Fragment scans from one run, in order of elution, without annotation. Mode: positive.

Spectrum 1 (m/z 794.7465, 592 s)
523.4611 (999), 522.4586 (913), 551.4930 (620), 495.4316 (601), 494.4273 (596), 549.4787 (589), 521.4510 (514), 550.4891 (506), 577.5083 (506), 548.4740 (355), 576.5045 (306), 520.4427 (228), 493.4233 (224), 496.4427 (205), 497.4451 (192), 579.5225 (190), 605.5380 (138), 578.5193 (127), 547.4719 (115), 777.6779 (104), 604.5376 (74), 575.5007 (71)

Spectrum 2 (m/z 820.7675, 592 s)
549.4771 (999), 548.4743 (926), 521.4469 (661), 520.4434 (633), 577.5087 (616), 576.5050 (470), 547.4703 (311), 575.4973 (231), 519.4407 (221), 523.4626 (210), 522.4583 (210), 803.7000 (197), 605.5394 (169), 603.5245 (168), 604.5365 (117), 602.5202 (87), 574.4884 (80), 551.4936 (46), 550.4885 (41)

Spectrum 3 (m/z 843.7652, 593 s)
574.4891 (999), 573.4871 (513), 576.5043 (460), 546.4576 (418), 572.4741 (357), 826.6964 (289), 575.5015 (224), 545.4550 (223), 520.4426 (197), 544.4417 (180), 571.4706 (163), 600.5048 (132), 519.4402 (122), 543.4396 (94), 602.5213 (90), 548.4726 (82), 522.4580 (67), 604.5368 (67), 311.2576 (66), 808.6862 (64), 339.2891 (52), 599.4997 (50)

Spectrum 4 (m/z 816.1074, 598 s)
547.4733 (999), 516.5148 (398), 549.4792 (280), 184.0723 (216), 543.4297 (126), 571.4783 (112), 573.4966 (106), 519.4253 (96), 573.4620 (95), 233.1900 (93), 517.4188 (57), 577.5138 (55), 205.1570 (52), 545.4573 (50), 545.4789 (49), 575.4913 (49), 493.4230 (48), 814.1068 (41), 797.7151 (41)

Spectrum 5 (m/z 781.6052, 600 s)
781.6137 (999), 538.4888 (424), 508.4419 (415), 536.4759 (411), 510.4615 (368), 522.4583 (332), 507.4401 (258), 537.4828 (241), 524.4784 (214), 509.4520 (190), 482.4251 (190), 521.4560 (176), 550.4881 (175), 552.5096 (152), 535.4798 (142), 496.4414 (133), 523.4705 (128), 564.5054 (126), 197.0813 (107), 563.5016 (104), 481.4197 (94), 535.4582 (90)

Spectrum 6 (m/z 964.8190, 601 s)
964.8244 (999), 88.1133 (111), 573.4841 (24), 947.7690 (20), 665.5659 (15), 929.7783 (13), 651.5384 (10), 102.1300 (10), 575.4822 (10), 879.7252 (8), 571.4769 (8), 686.4351 (8), 603.5225 (8), 904.6785 (7), 575.5157 (7), 577.5173 (7), 629.5403 (6), 604.5330 (6), 961.7070 (6), 947.6732 (5)

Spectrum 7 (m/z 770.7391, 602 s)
496.4437 (999), 497.4460 (973), 525.4749 (888), 524.4736 (765), 553.5077 (546), 552.5049 (325), 495.4372 (310), 523.4686 (235), 551.5025 (84), 629.5488 (56)

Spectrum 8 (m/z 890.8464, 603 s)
603.5341 (999), 88.1137 (490), 591.4998 (92), 873.7554 (57), 577.5149 (51)

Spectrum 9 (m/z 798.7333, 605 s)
798.7308 (999), 552.4993 (125), 524.4646 (111), 525.4738 (105), 498.4499 (97), 553.4959 (86), 497.4478 (76), 526.4796 (68), 551.4954 (66), 523.4612 (61), 580.5332 (48), 499.4567 (45), 527.4846 (45), 496.4422 (44), 581.5297 (42), 579.5220 (41), 550.4818 (33), 522.4539 (25), 495.4389 (17), 578.5090 (16), 580.5043 (15), 554.5111 (13)

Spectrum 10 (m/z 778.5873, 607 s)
778.5923 (999), 116.1431 (318), 743.6182 (234), 473.3211 (54), 524.4835 (37), 523.4505 (35), 550.4996 (33), 221.0478 (27), 489.3200 (27), 761.6917 (22), 74.0992 (16), 521.4616 (14), 461.2996 (13)

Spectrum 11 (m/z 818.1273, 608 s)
549.4836 (999), 573.4884 (352), 547.4603 (276), 575.5148 (239), 519.4446 (199), 519.4255 (198), 495.4330 (153), 577.5346 (127), 551.5071 (124), 521.4773 (78), 801.6920 (67), 521.4544 (66), 311.2575 (65), 577.5084 (63), 547.4725 (62), 800.7798 (60), 545.4690 (55), 545.4460 (48)

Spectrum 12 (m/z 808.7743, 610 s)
509.4560 (999), 549.4870 (927), 563.5027 (881), 535.4717 (809), 537.4878 (565), 577.5187 (456), 521.4564 (225), 523.4724 (220), 591.5349 (116), 791.7077 (52), 565.5181 (47)

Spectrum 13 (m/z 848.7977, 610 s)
577.5074 (999), 549.4772 (964), 576.5043 (926), 548.4736 (886), 605.5388 (709), 550.4885 (656), 551.4922 (648), 604.5361 (554), 575.4985 (532), 603.5267 (475), 547.4704 (408), 831.7314 (296), 602.5212 (270), 574.4900 (185), 579.5231 (110), 340.2932 (102), 578.5202 (100), 339.2893 (80), 522.4585 (78), 523.4622 (70), 601.5183 (68), 846.0424 (65)

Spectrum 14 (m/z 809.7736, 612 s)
550.4885 (999), 536.4731 (974), 564.5037 (945), 510.4580 (874), 538.4896 (752), 509.4541 (521), 535.4699 (477), 549.4841 (463), 563.5005 (414), 537.4849 (380), 578.5211 (351), 524.4749 (288), 522.4561 (238), 523.4690 (151), 577.5141 (131), 521.4550 (124), 592.5331 (120), 552.5012 (92), 566.5206 (82), 792.7129 (66), 551.4982 (48)

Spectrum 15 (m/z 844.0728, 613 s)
575.4950 (999), 561.4779 (370), 545.4522 (340), 573.4785 (323), 827.6831 (286), 575.5265 (211), 825.7150 (203), 571.4686 (199), 573.5075 (197), 233.1871 (196), 577.5125 (196), 825.7403 (193), 601.4961 (149), 601.5201 (142), 561.5013 (137), 840.7147 (130), 589.5068 (117), 589.5353 (117), 809.7042 (109), 339.2860 (105), 603.5385 (95), 604.5433 (71)

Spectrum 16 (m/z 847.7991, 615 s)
578.5190 (999), 577.5164 (663), 548.4739 (502), 574.4889 (413), 547.4708 (322), 573.4861 (234), 576.5048 (172), 524.4742 (144), 604.5363 (107), 830.7280 (95), 523.4716 (86), 575.5007 (84), 550.4890 (83), 602.5212 (63), 549.4857 (50), 603.5337 (46)

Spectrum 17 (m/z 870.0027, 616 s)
601.5199 (999), 603.5338 (751), 573.4919 (538), 547.4633 (467), 571.4813 (344), 233.1902 (324), 599.4982 (303), 625.5125 (190), 587.5145 (183), 547.4903 (176), 852.7543 (167), 549.4769 (156), 523.4584 (152), 853.7241 (139), 339.2836 (131), 597.4768 (128), 88.1134 (127), 571.4501 (125), 339.3018 (123), 627.5457 (119), 587.4942 (104), 627.5114 (95)

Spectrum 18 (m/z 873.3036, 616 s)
603.5306 (999), 573.4845 (714), 604.5352 (462), 574.4885 (310), 549.4857 (275), 575.5001 (152), 550.4893 (128), 601.5169 (106), 856.7440 (80), 576.5045 (79), 339.2889 (76), 855.7416 (69), 602.5198 (62), 627.5327 (44), 265.2524 (42), 577.5172 (41), 599.5004 (40)

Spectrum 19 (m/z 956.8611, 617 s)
956.8516 (999), 102.1282 (378), 88.1123 (33)

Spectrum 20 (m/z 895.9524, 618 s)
88.1137 (999), 573.4849 (951), 627.5345 (658), 879.7302 (444), 550.5010 (310), 89.1160 (247), 827.6860 (225), 265.2648 (215), 879.7731 (203), 549.4716 (184), 289.2478 (183), 892.9770 (175), 577.5213 (165), 547.4604 (149), 597.4733 (144), 853.7242 (143)

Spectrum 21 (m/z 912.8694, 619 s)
613.5148 (999), 895.7657 (813), 603.5284 (502), 894.8619 (381), 615.5283 (380), 601.5179 (375), 575.4993 (336), 589.5128 (318), 630.6160 (268), 641.5447 (254), 627.5325 (239), 587.4979 (192), 629.5438 (114), 339.2858 (94), 563.4998 (83), 877.7527 (78), 599.4988 (72), 612.6085 (68), 573.4848 (66), 566.5212 (63), 567.5245 (60), 588.5035 (59)

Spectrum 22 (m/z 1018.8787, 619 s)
1018.8719 (999), 1001.6939 (306), 88.1130 (117), 550.4815 (30), 958.7339 (29), 578.5150 (19), 1000.7261 (19), 604.5482 (18), 854.7328 (17), 549.4990 (17), 1002.7264 (17), 603.5139 (16)

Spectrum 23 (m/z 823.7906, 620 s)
550.4895 (999), 578.5211 (707), 524.4742 (658), 549.4858 (550), 552.5054 (448), 523.4706 (406), 577.5177 (308), 551.5017 (229), 522.4568 (49), 806.7264 (40)

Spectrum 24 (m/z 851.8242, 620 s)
551.4916 (999), 552.4956 (749), 550.4898 (595), 578.5151 (494), 579.5232 (429), 577.5096 (382), 580.5262 (380), 605.5401 (318), 606.5429 (314), 576.5052 (181), 604.5331 (165), 549.4859 (153), 834.7466 (92)

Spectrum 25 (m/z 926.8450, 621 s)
603.5274 (999), 909.7793 (908), 605.5382 (831), 604.5352 (809), 627.5258 (791), 602.5214 (687), 626.5215 (545), 629.5398 (338), 628.5363 (292), 601.5148 (275), 340.2928 (161), 339.2885 (159), 625.5142 (152), 891.7664 (123), 655.5544 (66), 287.2367 (65), 289.2473 (65), 923.8421 (64), 288.2383 (63), 657.5704 (57), 341.2901 (56), 271.2397 (50)

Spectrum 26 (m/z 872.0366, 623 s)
603.5336 (999), 573.4846 (542), 549.4866 (179), 575.5030 (110), 601.5211 (106), 855.7402 (72), 339.2898 (44), 577.5156 (43)

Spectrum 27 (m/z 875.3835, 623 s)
575.4998 (999), 603.5308 (806), 576.5039 (536), 604.5351 (450), 577.5151 (274), 578.5187 (192), 601.5175 (168), 858.7601 (141), 602.5214 (136), 339.2892 (86), 549.4865 (86), 550.4907 (62), 857.7580 (62), 265.2524 (50), 629.5486 (42), 630.5531 (41)

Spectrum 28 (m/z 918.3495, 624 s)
613.8895 (999), 918.3489 (963), 614.8961 (183), 612.8845 (179)

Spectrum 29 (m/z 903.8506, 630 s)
604.5363 (999), 603.5322 (726), 886.7919 (179), 579.5258 (65), 580.5264 (49), 265.2531 (46), 578.5201 (43)

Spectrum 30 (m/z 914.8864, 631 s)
615.5326 (999), 603.5336 (604), 589.5177 (265), 897.7889 (248), 629.5494 (218), 591.5326 (110), 617.5477 (99), 601.5176 (68), 627.5308 (53), 563.5051 (52), 879.7697 (45), 339.2884 (45), 577.5159 (40)

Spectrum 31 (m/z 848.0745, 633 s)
565.5256 (999), 576.5016 (887), 577.5286 (665), 549.4838 (597), 549.5027 (537), 603.5458 (469), 575.4949 (306), 578.5247 (276), 548.4776 (268), 551.5003 (239), 547.4762 (238), 604.5188 (63)

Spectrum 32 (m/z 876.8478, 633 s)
577.5160 (999), 603.5314 (713), 859.7727 (144), 605.5438 (102), 575.5010 (87), 265.2522 (58)

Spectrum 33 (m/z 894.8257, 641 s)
894.8250 (999), 594.5390 (197), 593.5360 (134), 606.5425 (99), 595.5429 (92), 592.5358 (73), 607.5453 (71), 605.5405 (68), 604.5390 (32), 591.5341 (20), 580.5256 (16), 579.5160 (16), 620.5711 (15), 619.5574 (11), 859.7708 (10)

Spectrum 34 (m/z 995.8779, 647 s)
995.8684 (999), 910.7930 (102), 681.5779 (24), 603.5334 (23), 935.8225 (23), 59.0630 (22), 696.6003 (22), 629.5483 (17), 978.8645 (16), 937.7988 (16), 655.5548 (11), 657.5701 (11), 631.5689 (10), 935.7766 (9), 591.5403 (8), 963.8299 (7), 605.5649 (7), 980.8613 (7), 992.7053 (7), 695.5944 (6), 980.9094 (6), 707.6066 (6)

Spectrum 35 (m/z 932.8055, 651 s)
633.5711 (999), 632.5677 (954), 605.5410 (685), 604.5369 (622), 631.5618 (574), 606.5530 (299), 607.5562 (288), 915.8277 (255), 603.5341 (246), 630.5529 (238), 659.5884 (115), 629.5489 (71), 658.5850 (67), 578.5210 (66), 579.5243 (65), 577.5109 (46), 661.6026 (45), 929.8702 (44)

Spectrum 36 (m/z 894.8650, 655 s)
593.5430 (999), 592.5366 (741), 595.5565 (720), 594.5533 (659), 607.5572 (655), 606.5530 (570), 621.5731 (325), 620.5681 (265), 591.5342 (237), 579.5241 (218), 578.5224 (191), 605.5513 (159), 581.5402 (92), 580.5387 (92), 565.5153 (88), 609.5726 (81), 608.5694 (78), 566.5245 (75), 577.5217 (67), 567.5224 (61), 619.5615 (57), 564.5019 (57)

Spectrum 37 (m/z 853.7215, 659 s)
853.7178 (999), 580.5356 (268), 552.5076 (182), 579.5347 (163), 551.5045 (92), 554.5156 (19), 553.4991 (15), 553.5250 (13)

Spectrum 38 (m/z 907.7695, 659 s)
606.5505 (999), 605.5468 (705), 608.5651 (692), 634.5820 (506), 607.5632 (450), 578.5203 (304), 633.5789 (256), 580.5355 (250), 577.5165 (186), 579.5319 (147), 552.5044 (70), 890.8229 (53), 551.5009 (48)

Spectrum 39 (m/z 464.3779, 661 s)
74.0982 (999), 429.1027 (380), 447.1243 (339), 149.0265 (168), 147.0582 (111), 88.1141 (97), 343.0085 (85), 88.1085 (65), 447.0974 (48), 431.1136 (48)

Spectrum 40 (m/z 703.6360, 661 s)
703.6353 (999), 369.3512 (163), 184.0726 (114), 367.3322 (52), 335.2903 (40), 301.2894 (30), 537.4549 (19), 335.3147 (17), 415.3618 (14), 133.1037 (12), 427.3550 (11), 161.1306 (11), 213.1605 (10), 455.3732 (10), 365.3339 (9), 361.3199 (9), 605.5466 (9), 193.1967 (8), 493.4747 (8), 253.1945 (8), 443.3813 (7), 191.1790 (7)

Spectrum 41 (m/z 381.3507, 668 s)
102.1292 (999), 103.1324 (389), 381.3515 (340), 299.2741 (67), 311.2707 (45), 60.0834 (41)

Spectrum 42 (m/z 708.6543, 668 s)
369.3506 (999), 383.3661 (407), 301.2893 (77), 691.6348 (58)

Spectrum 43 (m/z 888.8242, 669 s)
589.5148 (999), 603.5300 (957), 575.5039 (575), 601.5132 (86), 615.5613 (84), 591.5436 (80), 577.5193 (74), 619.6035 (65), 631.5589 (55), 565.5461 (49), 547.4681 (47)

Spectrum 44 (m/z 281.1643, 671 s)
151.0282 (999), 150.0268 (794), 149.0231 (549), 281.1651 (190), 207.0915 (160), 206.0891 (83), 123.0338 (42)

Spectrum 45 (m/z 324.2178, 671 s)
324.2145 (999), 149.0219 (645), 279.1602 (540), 205.0843 (184), 223.1010 (139), 102.1230 (38)

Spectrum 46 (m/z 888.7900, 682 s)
888.7919 (999), 589.5182 (335), 603.5333 (173), 591.5326 (29), 601.5219 (28), 806.6816 (26), 871.7705 (19), 577.5231 (17), 787.6113 (15)

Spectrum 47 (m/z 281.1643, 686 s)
151.0279 (999), 150.0264 (786), 149.0236 (490), 281.1642 (172), 207.0910 (150), 206.0890 (72)

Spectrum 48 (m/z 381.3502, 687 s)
102.1285 (999), 381.3488 (384), 103.1311 (383), 299.2771 (58)

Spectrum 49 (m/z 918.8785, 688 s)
619.6010 (999), 918.8757 (896), 647.6309 (452), 645.6149 (191), 901.8563 (120), 603.5336 (102), 575.5046 (90), 593.5862 (72)

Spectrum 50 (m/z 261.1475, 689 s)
98.9768 (999), 159.0023 (391), 99.9797 (354), 201.0580 (293), 220.0551 (263), 141.0032 (234), 137.0663 (207), 142.0345 (200), 160.0352 (187), 244.1556 (185), 139.9991 (175), 201.0290 (167), 177.0778 (157), 159.9968 (149), 200.9720 (126), 88.1140 (111), 149.0237 (108), 79.0600 (105), 242.9727 (77), 159.0395 (74), 96.9237 (58), 203.0965 (42)

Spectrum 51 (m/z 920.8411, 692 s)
920.8394 (999), 621.5587 (943), 649.5919 (193), 623.5760 (173), 647.5770 (80), 369.3529 (55)

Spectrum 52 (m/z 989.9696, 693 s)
690.6440 (999), 689.6414 (575), 604.5362 (520), 603.5325 (383), 718.6755 (196), 576.5054 (143), 716.6605 (131), 575.5010 (100), 578.5204 (100), 717.6730 (80), 972.9001 (74), 577.5180 (71), 715.6599 (48), 688.6289 (44)

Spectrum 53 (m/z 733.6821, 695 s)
733.6794 (999), 369.3507 (112), 184.0726 (88), 367.3359 (84), 445.4048 (24), 593.5205 (12), 301.2881 (12), 287.2769 (11), 185.0771 (10), 607.5387 (10), 347.3288 (9), 227.1812 (9), 259.2386 (9), 525.4738 (8), 229.1943 (7), 511.4415 (7), 365.3401 (7), 203.1781 (7), 215.1794 (7), 471.4156 (7), 273.2589 (6), 457.4069 (6)

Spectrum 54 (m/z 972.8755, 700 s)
972.8702 (999), 673.5865 (917), 649.5895 (107)

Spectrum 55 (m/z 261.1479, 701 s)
98.9754 (999), 160.0394 (757), 242.9631 (373), 99.9779 (359), 201.0267 (339), 141.0378 (284), 158.9992 (226), 152.1070 (148), 139.9988 (142), 242.9763 (93), 158.9529 (75), 159.0330 (75), 142.0344 (71), 124.0253 (67)

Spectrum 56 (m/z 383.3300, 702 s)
383.3296 (999), 301.1393 (672), 301.2874 (67), 313.2874 (56)

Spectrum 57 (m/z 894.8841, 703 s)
621.6136 (999), 551.5012 (102), 877.8580 (67), 859.7172 (56)

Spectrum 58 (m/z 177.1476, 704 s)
59.0517 (999), 149.0217 (480), 98.9747 (383), 101.0931 (220), 158.9948 (198), 142.0897 (187), 119.0287 (171), 59.0733 (141), 159.1360 (99), 134.0846 (91), 134.0969 (61)

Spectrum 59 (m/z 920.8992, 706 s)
647.6326 (999), 621.6164 (692), 649.6447 (148), 577.5126 (142), 621.5612 (110), 903.8482 (84), 903.8909 (66), 577.5464 (50), 675.6735 (50), 603.5364 (45), 365.3320 (45), 604.5410 (42)

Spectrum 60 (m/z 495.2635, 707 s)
413.2671 (999), 495.2590 (137), 294.2027 (71), 301.1449 (62)

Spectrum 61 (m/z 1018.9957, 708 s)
719.6809 (999), 718.6774 (785), 604.5368 (475), 605.5405 (388), 717.6719 (245), 603.5334 (177), 1001.9357 (66), 691.6506 (61), 690.6488 (53), 606.5526 (51), 633.5735 (45), 632.5676 (43), 716.6609 (41), 607.5554 (40)

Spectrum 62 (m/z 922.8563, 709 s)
623.5756 (999), 922.8577 (768), 649.5908 (461), 367.3368 (41)

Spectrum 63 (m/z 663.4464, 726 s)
663.4507 (999), 607.3917 (373), 495.2657 (300), 551.3265 (286), 439.2004 (102), 383.1369 (26), 327.0754 (19), 525.9131 (16)

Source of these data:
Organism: Homo sapiens
Dose: 200 uM
Method: positive mode QTOF
Medium: delipidated serum DMEM
Treatment: BSA-oleic acid
Time: 24 hours
Strain: HuH-7_Lok
Material: cells
Genotype: TM6SF2 E167K overexpression
Title: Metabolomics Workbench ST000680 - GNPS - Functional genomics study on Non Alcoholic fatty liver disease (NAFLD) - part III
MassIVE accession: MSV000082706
